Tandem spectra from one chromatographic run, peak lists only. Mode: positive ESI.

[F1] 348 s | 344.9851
m/z = 104.992, 262.980, 144.927, 112.896, 98.919, 117.909, 87.069, 257.025, 102.118
RA = 999, 565, 137, 70, 54, 39, 37, 36, 33

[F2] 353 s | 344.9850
m/z = 104.992, 262.980, 144.927, 112.896, 88.037, 160.185, 129.113, 143.133, 192.927
RA = 999, 689, 224, 72, 60, 55, 52, 49, 47

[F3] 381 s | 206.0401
m/z = 142.035, 119.019, 101.008, 206.039, 189.013, 124.024, 160.045, 165.050, 137.029, 82.998, 188.029, 123.964, 161.018, 143.841, 141.084
RA = 999, 892, 411, 267, 170, 152, 144, 131, 96, 85, 85, 64, 48, 41, 38

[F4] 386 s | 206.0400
m/z = 142.035, 119.019, 101.008, 206.039, 124.024, 160.045, 165.051, 123.964, 189.013, 82.998, 137.029, 161.018, 188.029, 85.070
RA = 999, 831, 556, 193, 188, 157, 122, 120, 110, 97, 73, 57, 51, 39

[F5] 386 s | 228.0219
m/z = 104.992, 228.021, 183.999, 96.005, 93.023, 185.817, 166.790, 97.961
RA = 999, 489, 68, 63, 60, 57, 56, 55

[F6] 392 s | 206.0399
m/z = 142.035, 119.019, 101.008, 160.045, 124.024, 137.029, 165.050, 82.998, 123.964, 206.039, 154.822
RA = 999, 817, 477, 140, 139, 134, 111, 89, 70, 37, 37

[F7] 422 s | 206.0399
m/z = 142.035, 119.019, 101.008, 124.024, 160.045, 165.050, 206.040, 82.998, 189.013, 137.029, 151.918, 148.823, 148.813, 174.809, 68.969
RA = 999, 877, 517, 197, 193, 159, 152, 105, 101, 96, 48, 47, 43, 43, 36

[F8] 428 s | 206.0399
m/z = 142.035, 119.019, 101.008, 124.024, 160.045, 137.029, 165.050, 82.998, 188.141, 52.054, 183.197, 68.098, 54.069
RA = 999, 742, 462, 142, 140, 102, 94, 69, 35, 33, 33, 31, 31

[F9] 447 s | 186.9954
m/z = 104.992, 168.053, 112.899, 51.061, 152.092
RA = 999, 59, 59, 54, 49

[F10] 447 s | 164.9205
m/z = 119.019, 142.035, 101.008, 137.029, 82.998, 124.024, 57.926, 111.977
RA = 999, 537, 385, 197, 75, 48, 41, 38

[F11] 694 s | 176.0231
m/z = 118.086, 173.480, 173.471, 96.289, 51.472, 64.344, 60.536, 54.459, 68.939, 92.834, 71.077
RA = 999, 319, 108, 76, 67, 65, 60, 58, 57, 56, 52

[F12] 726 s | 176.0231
m/z = 118.086, 173.481, 173.471, 135.906, 89.377, 135.522, 90.483, 63.549, 148.759, 158.113, 51.755
RA = 999, 203, 143, 64, 62, 62, 58, 56, 55, 54, 51

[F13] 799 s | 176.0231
m/z = 118.086, 98.975, 116.986, 99.044
RA = 999, 123, 99, 73

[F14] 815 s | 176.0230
m/z = 118.086, 98.975, 144.999, 54.950
RA = 999, 162, 66, 61

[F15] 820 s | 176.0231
m/z = 118.086, 98.975, 116.986, 134.996, 51.993
RA = 999, 207, 84, 67, 60

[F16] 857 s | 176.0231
m/z = 118.086, 98.975, 116.986, 109.145, 173.895, 171.919, 62.996, 110.143
RA = 999, 238, 104, 56, 56, 53, 52, 48

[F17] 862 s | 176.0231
m/z = 118.086, 98.975, 134.996, 116.986, 95.872, 72.886, 155.889, 159.156, 98.122
RA = 999, 231, 112, 110, 57, 57, 56, 54, 50

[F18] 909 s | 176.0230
m/z = 118.086, 98.975, 116.986, 134.996, 87.916, 61.051, 56.976
RA = 999, 293, 229, 81, 65, 59, 54

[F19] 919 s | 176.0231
m/z = 118.086, 98.975, 116.986, 134.996, 156.971, 94.995, 54.988
RA = 999, 356, 236, 110, 73, 54, 52

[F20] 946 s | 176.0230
m/z = 118.086, 98.975, 116.986, 134.996, 85.082, 109.900, 98.953
RA = 999, 452, 276, 104, 64, 62, 59

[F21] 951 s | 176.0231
m/z = 118.086, 98.975, 116.985, 68.002, 78.896
RA = 999, 337, 196, 55, 49

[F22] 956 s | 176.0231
m/z = 118.086, 98.975, 116.985, 134.996, 93.117, 67.089, 140.927, 104.948
RA = 999, 321, 177, 80, 55, 51, 50, 49

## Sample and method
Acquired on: Thermo Fusion
Material: metabolite standards
Run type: standard
Method: positive ion mode
Data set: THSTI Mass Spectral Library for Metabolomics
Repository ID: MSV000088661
